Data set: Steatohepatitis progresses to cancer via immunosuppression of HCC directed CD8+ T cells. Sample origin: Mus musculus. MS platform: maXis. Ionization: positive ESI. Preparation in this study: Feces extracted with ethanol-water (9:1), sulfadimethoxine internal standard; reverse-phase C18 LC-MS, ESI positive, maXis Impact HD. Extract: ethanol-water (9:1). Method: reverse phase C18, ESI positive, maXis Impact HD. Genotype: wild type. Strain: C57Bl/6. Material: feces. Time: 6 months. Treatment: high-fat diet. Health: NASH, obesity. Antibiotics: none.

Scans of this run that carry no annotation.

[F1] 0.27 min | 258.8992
122.9240[9999]
191.0791[2768]
191.0372[1545]
80.9477[1254]
112.9012[1137]
201.9320[991]
98.9184[904]
198.0845[904]
134.0197[816]
169.9820[671]
192.0802[671]
190.8696[583]
129.1377[554]
202.9275[496]
169.0547[467]

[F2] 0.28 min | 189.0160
189.0162[9999]
148.0059[1794]
179.1231[1318]
100.0738[1282]
158.9990[1282]
129.0973[1062]
84.0811[1025]
132.0768[989]
171.1497[989]
122.9200[879]
124.0398[879]
130.0825[806]
118.0949[769]
82.9794[732]
129.0071[732]
142.0355[732]
84.0449[696]
170.0238[696]

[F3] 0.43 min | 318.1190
137.0449[9999]
182.0802[6035]
165.0534[2423]
136.0751[1416]
138.0505[835]
137.0778[771]
217.1190[631]
301.1511[593]
183.0823[580]
123.0454[542]
166.0569[466]
119.0457[357]
130.0519[332]
110.0717[325]
204.1299[268]
220.0999[236]
154.0781[223]
171.0201[223]

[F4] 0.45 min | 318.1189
137.0454[9999]
182.0815[3960]
136.0754[2722]
165.0545[2242]
183.0874[868]
203.1093[739]
123.0430[704]
138.0442[662]
231.1016[490]
147.0448[481]
132.1039[447]
187.1059[447]
316.1508[438]
189.1300[430]
199.0403[361]
206.1139[344]
244.2227[344]
187.0646[335]

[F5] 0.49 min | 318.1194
137.0454[9999]
182.0807[5771]
165.0550[1567]
183.0833[1086]
136.0748[1071]
138.0467[776]
132.1042[698]
147.1140[676]
143.1218[467]
318.1161[338]
166.0565[323]
86.8894[316]
300.1595[295]
190.0699[280]
266.0934[280]
137.0192[273]
110.0590[244]
214.0565[244]

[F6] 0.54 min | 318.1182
137.0449[9999]
182.0811[4731]
136.0742[2715]
132.1043[1240]
138.0476[1137]
165.0546[1012]
147.0450[998]
183.0836[726]
119.0461[616]
126.0908[587]
143.1195[579]
130.0532[396]
86.0961[381]
147.1098[352]
166.0621[337]
224.0775[330]
110.0726[323]
190.0671[316]

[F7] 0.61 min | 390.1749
182.0810[9999]
136.0748[3386]
165.0547[1965]
132.1007[1620]
123.0442[1396]
183.0853[1335]
215.1376[1026]
186.1237[680]
84.0819[668]
137.1702[655]
147.1136[630]
388.2541[630]
260.1598[618]
388.1795[618]
182.0387[568]
130.0860[556]
147.0430[507]
245.1315[494]

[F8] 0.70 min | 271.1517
271.1546[9999]
255.2313[3745]
129.1012[2959]
227.0968[2959]
90.0533[2546]
254.0758[2472]
136.0737[2322]
209.0852[2285]
236.0987[1910]
84.0821[1798]
255.1423[1573]
258.1546[1535]
156.0793[1498]
199.0864[1498]
170.1627[1385]
147.1125[1273]
200.1212[1273]
215.0653[1236]

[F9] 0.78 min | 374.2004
374.2015[9999]
189.1262[2527]
243.1290[1999]
201.1243[1825]
267.0971[1614]
126.0928[1544]
311.1317[1404]
372.2017[1404]
157.0670[1368]
232.1413[1333]
189.0646[1299]
202.0407[1299]
372.1534[1263]
211.0128[1228]
258.1097[1228]
186.0949[1123]
87.0572[1053]
227.1367[1053]

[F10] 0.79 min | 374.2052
374.2085[9999]
143.1162[4440]
147.1142[3071]
234.1455[2946]
84.0797[2822]
262.1146[2614]
204.1376[2365]
86.0974[2324]
185.0912[2282]
188.1124[2241]
372.1796[2199]
130.0497[1950]
313.0238[1909]
126.0918[1784]
133.0614[1784]
198.0740[1743]
265.1641[1701]
147.0753[1660]

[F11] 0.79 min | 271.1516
271.1511[9999]
255.1320[4284]
137.0462[2900]
84.0815[2251]
250.0984[1948]
136.0729[1775]
247.1187[1775]
147.1123[1688]
173.0924[1645]
112.9949[1515]
142.1088[1515]
171.1171[1472]
116.0860[1428]
144.0975[1428]
147.0435[1385]
205.0934[1385]
234.0116[1385]
99.1140[1341]

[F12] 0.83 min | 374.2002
374.2014[9999]
129.1038[7206]
204.1334[3970]
189.1217[3822]
229.1156[3822]
260.1589[3749]
133.0627[3677]
148.0602[3529]
357.1468[3382]
147.0759[3014]
352.0503[2941]
186.1249[2793]
232.1380[2793]
213.0040[2719]
155.0784[2574]
356.1708[2500]
84.0440[2426]
283.1403[2426]

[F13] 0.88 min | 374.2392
374.2364[9999]
204.1324[4790]
356.1546[4030]
258.1058[3081]
169.1056[2319]
355.1558[2243]
86.0984[2053]
245.1156[1940]
201.1200[1863]
229.1161[1863]
228.1272[1749]
186.1241[1711]
299.0593[1673]
303.0751[1559]
203.1313[1445]
372.2001[1445]
259.1258[1406]
294.0988[1368]

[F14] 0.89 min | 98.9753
98.9756[9999]
99.0420[478]

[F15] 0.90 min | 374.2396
374.2409[9999]
204.1296[1538]
372.1261[1538]
147.1122[1428]
143.1164[1401]
246.1466[1346]
147.0733[1263]
356.1327[1263]
284.9949[1236]
230.1104[1181]
245.1136[1181]
137.0472[1099]
117.0750[934]
200.1500[934]
141.0997[906]
229.0658[879]
243.0428[879]
367.3574[879]

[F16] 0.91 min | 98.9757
98.9760[9999]
96.5306[558]

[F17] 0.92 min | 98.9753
98.9752[9999]
99.0486[543]
99.0817[477]
98.0551[428]

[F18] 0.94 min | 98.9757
98.9753[9999]
98.8885[1087]
99.0541[391]

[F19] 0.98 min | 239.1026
193.0933[9999]
239.1048[8227]
136.0760[7875]
182.0805[6811]
123.0438[3266]
165.0547[2912]
186.1244[2204]
132.9557[2047]
140.0707[2047]
129.1045[2008]
173.1266[1929]
210.0750[1654]
191.1110[1496]
86.0368[1417]
130.0809[1378]
178.9818[1339]
124.0891[1221]
216.1266[1221]

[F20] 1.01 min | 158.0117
98.9745[9999]
116.9880[2064]
141.0903[1831]
158.0097[1483]
142.9813[930]
97.0095[843]
134.9964[814]
138.1079[814]
140.0734[814]
149.0488[814]
130.0901[727]
132.9605[698]
116.9665[581]
140.0009[552]
140.1065[494]
152.9886[320]
153.0066[320]

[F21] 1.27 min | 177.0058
98.9739[9999]
177.0061[4082]
158.9978[3530]
134.9978[1985]
167.0213[1617]
137.0820[1286]
146.9969[1250]
84.9615[1139]
116.9827[1139]
125.0767[1103]
149.0096[1030]
150.9770[1030]
160.0732[1030]
153.0076[992]
159.0737[992]
84.0814[956]
87.9574[956]
158.9698[956]

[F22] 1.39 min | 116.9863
98.9739[9999]
116.9847[2324]
84.0826[1162]

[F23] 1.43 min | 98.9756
98.9757[9999]
80.9455[403]

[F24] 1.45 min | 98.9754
98.9759[9999]
97.0134[630]

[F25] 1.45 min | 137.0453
137.0462[9999]
137.1054[1111]
136.0732[1053]
136.1141[613]
136.9405[364]

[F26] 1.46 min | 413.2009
187.1060[9999]
413.1950[6205]
227.1022[3286]
199.1068[1489]
136.0744[1321]
394.1284[1208]
270.0786[1152]
288.1781[1152]
169.0666[1124]
137.0437[1067]
333.0457[1039]
84.0455[983]
98.0619[955]
394.7477[955]
110.0763[927]
275.1704[899]
209.0916[871]
353.9870[871]

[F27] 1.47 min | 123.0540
99.5333[9999]
101.5230[5714]
99.8434[3571]
99.4753[2857]

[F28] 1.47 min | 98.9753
98.9758[9999]
96.0114[333]

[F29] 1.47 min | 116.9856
98.9760[9999]
116.9861[2820]
115.0357[984]
75.0252[951]
115.0552[721]

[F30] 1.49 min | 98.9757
98.9746[9999]
80.0208[408]

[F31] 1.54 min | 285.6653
131.0807[9999]
159.0758[6962]
187.1068[5419]
244.1633[5351]
153.0419[4360]
284.1591[2289]
197.1265[1806]
87.0536[1542]
169.1331[1373]
141.1016[1326]
269.2485[1036]
161.0794[1012]
147.1107[964]
245.1656[940]
175.1181[915]
174.9636[843]
209.1427[843]
256.1063[843]

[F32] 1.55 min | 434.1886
434.1876[9999]
169.0965[1288]
201.0677[1140]
137.0473[642]
138.0501[567]
392.1789[541]
306.1270[390]
127.0854[382]
159.0551[325]
289.1642[285]
257.1923[256]
323.1514[256]
217.0736[242]
432.2096[227]
431.2211[224]
198.1633[213]
170.1005[209]
112.1139[195]

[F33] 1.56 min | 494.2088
494.2136[9999]
231.0800[1362]
199.1069[768]
272.1054[713]
120.0842[638]
258.1505[573]
336.1513[562]
126.0528[530]
492.2227[530]
491.2440[486]
353.1643[476]
387.0433[465]
127.0840[443]
374.7075[443]
298.1479[422]
245.0951[400]
356.1427[378]
373.2678[378]

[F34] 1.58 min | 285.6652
153.0420[9999]
131.0806[6464]
159.0755[5834]
244.1618[5224]
147.1103[2256]
284.1526[1708]
207.1253[1525]
226.1546[1321]
129.1013[1301]
116.0699[1280]
169.0964[1219]
84.0826[1178]
132.0844[1178]
227.1374[1138]
187.1151[1016]
125.0674[894]
213.1212[894]
85.0316[854]

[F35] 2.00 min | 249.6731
86.0968[9999]
199.1792[8686]
175.1179[4184]
227.1745[4167]
200.1824[1020]
185.0708[918]
158.0933[850]
140.0820[607]
87.0990[587]
228.1778[571]
233.0788[562]
130.0897[465]
156.0760[465]
248.1102[449]
84.0816[437]
137.0585[425]
186.0745[421]
115.0871[405]

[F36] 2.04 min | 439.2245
354.1713[9999]
354.6740[3525]
171.1130[3344]
439.2223[2372]
143.1177[1638]
215.1371[1348]
355.1733[877]
227.1001[760]
110.0711[740]
212.1014[729]
196.0600[579]
203.1012[579]
213.1237[575]
230.1161[548]
267.1084[548]
120.0800[539]
356.1461[494]
396.1508[490]

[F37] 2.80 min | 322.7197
143.1178[9999]
171.1108[3630]
182.0797[3615]
164.0702[3178]
147.1127[2434]
86.0962[2290]
144.1195[1897]
260.1937[830]
322.7218[780]
129.1037[730]
124.0747[701]
136.0738[659]
187.1444[601]
321.1379[544]
211.1411[530]
242.1908[522]
126.0909[472]
110.0712[437]

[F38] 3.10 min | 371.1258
166.0854[9999]
291.1685[5512]
148.0753[2291]
167.0871[1750]
292.1742[901]
273.1589[704]
120.0819[686]
215.1375[645]
371.1267[622]
86.0978[465]
231.1429[360]
293.1628[360]
149.0786[355]
200.0394[343]
305.6954[308]
360.1970[296]
187.1454[273]
228.0338[273]

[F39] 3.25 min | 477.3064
227.1745[9999]
477.3065[8256]
199.1792[5761]
86.0971[5312]
340.2591[3379]
364.2200[2739]
284.1224[2315]
155.0811[1288]
228.1764[1037]
397.2057[1012]
341.2615[971]
218.1485[925]
130.0500[904]
307.6768[815]
407.9273[717]
129.1002[659]
364.7222[615]
369.2095[581]

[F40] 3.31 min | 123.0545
123.0526[9999]
88.0249[2927]
113.9611[1710]
79.0211[1147]
112.0196[796]
80.9925[749]
111.0310[562]
96.0425[515]

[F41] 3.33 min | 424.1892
180.1011[9999]
303.1699[8202]
124.0735[1556]
120.0833[1279]
304.1744[1109]
215.1355[930]
181.0973[751]
136.0751[734]
86.0966[698]
237.1460[501]
422.2443[492]
314.1648[474]
422.1020[474]
129.0956[456]
197.1331[456]
116.0740[438]
196.1291[438]
305.1735[429]

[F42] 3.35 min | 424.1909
303.1676[9999]
180.1029[5781]
86.0980[3466]
327.1252[2854]
129.1009[1349]
124.0786[1261]
304.1889[1208]
110.0729[1173]
171.1069[1103]
422.1721[1086]
377.1317[1033]
299.1094[998]
136.0769[963]
205.0979[963]
291.2079[945]
244.0946[928]
335.2054[928]
350.1122[911]

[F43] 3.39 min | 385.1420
180.1002[9999]
303.1691[7455]
134.0957[5244]
373.1255[2717]
86.0958[1980]
223.1073[1922]
304.1762[1903]
124.0746[1592]
383.1909[1437]
385.1444[1417]
156.1385[1203]
195.1110[1165]
209.1367[1106]
84.0832[1088]
241.1143[1068]
365.2119[1068]
342.2040[1029]
378.2582[1009]

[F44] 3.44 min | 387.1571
180.1001[9999]
305.1841[3925]
181.1043[1196]
306.1891[1055]
385.2025[682]
126.0927[665]
273.1241[555]
385.1746[492]
134.0961[360]
237.1583[288]
116.0689[267]
325.1948[250]
213.1227[237]
243.1441[237]
303.1732[237]
143.0830[233]
303.1106[233]
340.0889[225]

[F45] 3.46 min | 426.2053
180.1004[9999]
305.1853[3764]
181.1051[1526]
129.1007[745]
424.1868[720]
86.0971[602]
162.0932[527]
327.1299[515]
306.1935[496]
298.2125[378]
126.0858[347]
120.0888[335]
422.0089[323]
168.0809[310]
201.1224[310]
261.1656[285]
370.9835[279]
326.1292[273]

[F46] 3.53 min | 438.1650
438.1611[9999]
420.1470[2683]
229.1532[1947]
326.2104[1761]
86.0962[1575]
323.1008[1262]
436.2375[889]
376.1605[881]
183.1506[838]
436.2068[720]
253.1931[695]
421.2777[695]
211.1401[618]
279.1057[610]
201.1219[559]
182.0852[542]
230.1541[542]
421.1519[525]

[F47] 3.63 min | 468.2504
344.1714[9999]
468.2451[6567]
120.0813[4672]
343.1636[4274]
345.1739[2851]
285.1592[2477]
215.1067[1776]
269.1237[1728]
286.1776[1659]
271.1464[1589]
279.1696[1542]
132.1039[1518]
466.2101[1495]
86.0939[1472]
129.1034[1332]
207.1110[1332]
465.9167[1285]
441.2090[1238]

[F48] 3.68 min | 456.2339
116.0700[9999]
86.0979[4672]
341.1686[4226]
456.2375[2827]
120.0818[2798]
214.1091[2798]
263.1420[2768]
454.2157[2500]
445.1879[2113]
324.1799[1994]
201.1259[1786]
173.1289[1726]
251.1453[1666]
454.2608[1666]
233.1566[1608]
342.1632[1577]
168.1342[1548]
235.1269[1517]

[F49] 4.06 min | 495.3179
213.1219[9999]
214.1261[1307]
184.0725[1130]
86.0953[882]
312.1933[873]
110.0707[476]
495.3249[430]
169.0923[359]
269.1810[322]
455.5249[290]
259.0849[280]
465.7376[257]
277.2236[252]
143.1194[243]
136.0757[238]
443.2794[238]
120.0808[233]
451.1686[233]

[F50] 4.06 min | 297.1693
297.1689[9999]
277.2160[2593]
279.1514[2115]
213.1346[1706]
126.0919[1570]
286.6993[1433]
279.1154[1399]
95.0818[1330]
239.1717[1330]
123.1197[1296]
83.0868[1262]
134.0954[1262]
171.0814[1262]
231.1388[1160]
247.2130[1160]
110.0692[1126]
177.1660[1126]
263.2360[1126]

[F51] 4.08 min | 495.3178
213.1207[9999]
86.0974[1990]
214.1232[1631]
184.0725[1235]
455.5169[1151]
312.1877[1090]
284.2079[671]
495.3176[617]
477.2889[572]
455.7656[556]
197.1237[549]
451.1689[549]
433.1824[511]
120.0814[495]
380.2415[435]
417.1637[419]
283.2021[396]
299.1699[396]

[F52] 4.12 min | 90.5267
88.0234[9999]
79.0170[4504]
87.0054[1346]
80.0144[879]

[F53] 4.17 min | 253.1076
253.1074[9999]
170.0490[2983]
177.0998[2868]
172.0442[2480]
153.0208[1957]
101.0940[1802]
172.8380[1570]
167.1307[1260]
159.1615[1047]
247.2871[930]
155.0233[853]
171.0482[853]
125.1072[795]
241.1274[795]
130.0222[775]
199.0151[775]
184.1653[717]
141.0923[640]

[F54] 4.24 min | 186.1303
163.1135[9999]
145.1031[6103]
186.1294[4675]
164.0336[1721]
89.0401[1590]
98.9754[1363]
79.0012[1201]
121.0354[1169]
141.0588[1169]
177.0650[1169]
75.0253[1136]
97.0309[1104]
163.0067[1104]
181.0074[1104]
184.0872[1104]
107.0513[1039]
161.0988[974]
181.1201[974]

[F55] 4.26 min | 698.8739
696.5875[9999]
698.8693[9325]
696.7510[6762]
120.0792[6293]
86.0946[5000]
696.2502[4326]
129.1012[4067]
697.0742[3886]
697.2565[3574]
696.4141[3420]
185.1675[3186]
696.9209[3083]
215.1403[2641]
697.3735[2486]
372.2641[2357]
213.1649[2228]
696.3320[1891]
201.1243[1710]

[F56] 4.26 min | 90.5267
88.0236[9999]
79.0195[1407]
80.0219[839]
88.5251[691]

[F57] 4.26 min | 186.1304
163.1141[9999]
186.1300[3957]
145.1029[3879]
127.0918[2527]
164.0310[1484]
103.0192[1354]
167.0540[1224]
144.9919[1198]
121.0354[1172]
182.1202[1146]
93.0367[1120]
181.1133[1094]
89.0435[859]
160.0524[833]
107.0523[755]
162.0515[755]
137.0531[729]
142.0193[729]

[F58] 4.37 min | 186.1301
163.1141[9999]
186.1283[3547]
145.1056[2644]
181.1264[2622]
127.0935[2335]
164.1178[1542]
117.0128[1211]
164.0311[1123]
145.0672[1101]
128.0933[969]
95.0147[881]
111.0494[815]
154.0981[815]
116.9861[749]
147.0825[705]
135.0254[683]
140.0012[683]
121.0239[661]

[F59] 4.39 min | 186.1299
163.1146[9999]
186.1297[6689]
127.0923[2756]
181.1265[2739]
164.1182[1250]
182.1311[882]
145.1033[827]
101.0844[772]
152.1289[680]
163.0797[662]
83.0852[643]
107.0527[607]
146.1098[588]
148.9719[588]
153.0634[588]
164.0277[588]
144.9777[515]
99.0625[496]

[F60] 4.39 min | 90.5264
88.0237[9999]
79.0193[4306]
87.0043[806]
88.5223[806]

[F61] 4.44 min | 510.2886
510.2853[9999]
492.2801[2215]
493.2805[1203]
86.0987[917]
492.2258[917]
215.1418[840]
473.2489[688]
161.1300[659]
120.0669[649]
508.3371[640]
293.2096[592]
343.2661[573]
385.2196[554]
507.1877[525]
507.8029[516]
169.0927[496]
475.3147[487]
393.1928[478]

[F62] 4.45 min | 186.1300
163.1152[9999]
181.1220[3008]
75.0288[1810]
127.0895[1755]
83.0869[1699]
164.0296[1643]
145.1062[1421]
77.0064[1254]
163.0822[1086]
164.1182[1003]
162.0335[891]
103.0565[864]
169.0580[864]
116.9687[780]
182.1280[724]
163.0531[641]
103.0183[613]
158.0093[613]

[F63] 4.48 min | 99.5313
77.9981[9999]
87.0035[9390]
77.0003[8163]
88.0269[7960]
96.0094[5511]

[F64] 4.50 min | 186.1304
163.1132[9999]
127.0927[7563]
145.1043[5380]
181.1270[4836]
186.1283[4582]
164.1171[2400]
103.0589[2218]
99.0622[1891]
169.0839[1564]
169.1589[1345]
164.0626[1236]
79.0217[1200]
114.9846[1200]
97.9914[1164]
77.0049[1127]
86.0593[1091]
179.9879[1018]
162.0012[982]

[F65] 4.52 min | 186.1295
163.1121[9999]
186.1313[5986]
181.1255[4130]
145.1001[3859]
127.0967[2588]
164.0282[2317]
98.9821[1544]
129.0462[1351]
158.0138[1351]
84.9560[1274]
95.0185[1274]
174.1071[1274]
124.0870[1120]
116.9848[1081]
162.8111[965]
77.0063[926]
131.0910[926]
167.0201[926]

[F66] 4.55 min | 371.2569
355.2657[9999]
371.2622[5834]
147.1154[3889]
131.0822[3750]
369.2404[3564]
179.1109[3193]
275.1696[2546]
197.1299[2453]
335.2398[2268]
212.1624[2037]
116.0705[1991]
161.1312[1991]
202.2147[1944]
356.2742[1898]
211.1592[1805]
353.8396[1805]
256.8246[1759]
273.1580[1759]

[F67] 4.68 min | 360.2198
358.3665[9999]
360.2182[5454]
343.1899[2209]
247.1714[1720]
131.0831[1384]
341.2479[1371]
199.1483[1049]
95.0888[979]
81.0727[853]
211.1461[839]
344.1943[797]
121.0998[727]
279.2341[727]
135.1199[643]
187.1467[573]
255.1395[573]
327.1929[573]
341.0992[573]

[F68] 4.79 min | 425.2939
371.2588[9999]
353.2527[8246]
196.1331[7265]
373.2710[6625]
372.2600[6493]
389.2578[6493]
407.2706[5898]
245.1515[4316]
309.2116[3803]
168.1347[3759]
335.2389[3376]
423.2352[3332]
354.2527[3247]
425.2884[2990]
390.2801[2607]
387.2603[2563]
197.1339[2435]
173.1325[2392]

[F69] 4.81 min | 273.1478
262.1375[9999]
228.0486[5908]
232.1194[4502]
259.1336[3977]
230.1245[3742]
261.1389[3684]
208.1127[3274]
231.1116[2866]
253.1980[2456]
256.0379[2339]
256.1991[2221]
180.1331[1988]
250.1327[1988]
200.1083[1930]
271.2116[1871]
98.9763[1813]
215.1180[1813]
235.0860[1813]

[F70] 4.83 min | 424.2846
196.1317[9999]
168.1358[4653]
371.2553[4223]
407.2772[4152]
309.2160[4128]
353.2488[3842]
387.2511[3794]
389.2648[3293]
405.2651[2697]
351.2356[2148]
408.2714[1933]
424.2808[1861]
369.2434[1789]
355.2627[1647]
243.1366[1527]
223.1466[1504]
116.0718[1479]
422.2317[1360]

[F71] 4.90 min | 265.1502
233.1306[9999]
224.1249[8295]
251.1393[6406]
215.1178[5668]
254.1424[4194]
241.1211[3686]
206.1125[3640]
263.1470[3503]
170.0782[3178]
242.1330[3042]
167.0365[2949]
159.1193[2810]
265.1509[2580]
245.1271[2212]
209.0730[2120]
175.0609[2074]
151.1102[1981]
174.1042[1936]

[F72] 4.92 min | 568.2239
545.2098[9999]
527.1987[5654]
411.2176[3994]
429.2318[3061]
447.2419[2654]
546.2162[2237]
528.2026[2088]
393.2097[1864]
394.2133[944]
412.2225[771]
355.2588[765]
491.1761[718]
509.1884[700]
448.2449[635]
373.2713[617]
529.2032[540]
465.2488[504]
547.2067[499]

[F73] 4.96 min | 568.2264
545.2114[9999]
527.1999[7133]
429.2305[5331]
411.2202[4133]
546.2072[3833]
447.2398[2966]
528.1977[2866]
469.2906[2666]
150.0556[2566]
430.2438[2566]
448.2424[2267]
547.2147[2167]
566.3506[2033]
529.1995[1966]
393.2013[1933]
548.2042[1833]
488.3056[1766]
347.1229[1500]

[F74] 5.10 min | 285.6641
224.1243[9999]
233.1292[5678]
215.1178[4707]
274.1565[4189]
242.1347[3169]
251.1397[3156]
272.1523[3086]
260.1475[2289]
283.1596[2265]
206.1121[2182]
275.1585[1103]
159.1181[857]
197.1332[763]
185.0479[751]
119.0885[727]
236.1396[716]
193.1058[693]
232.1201[693]
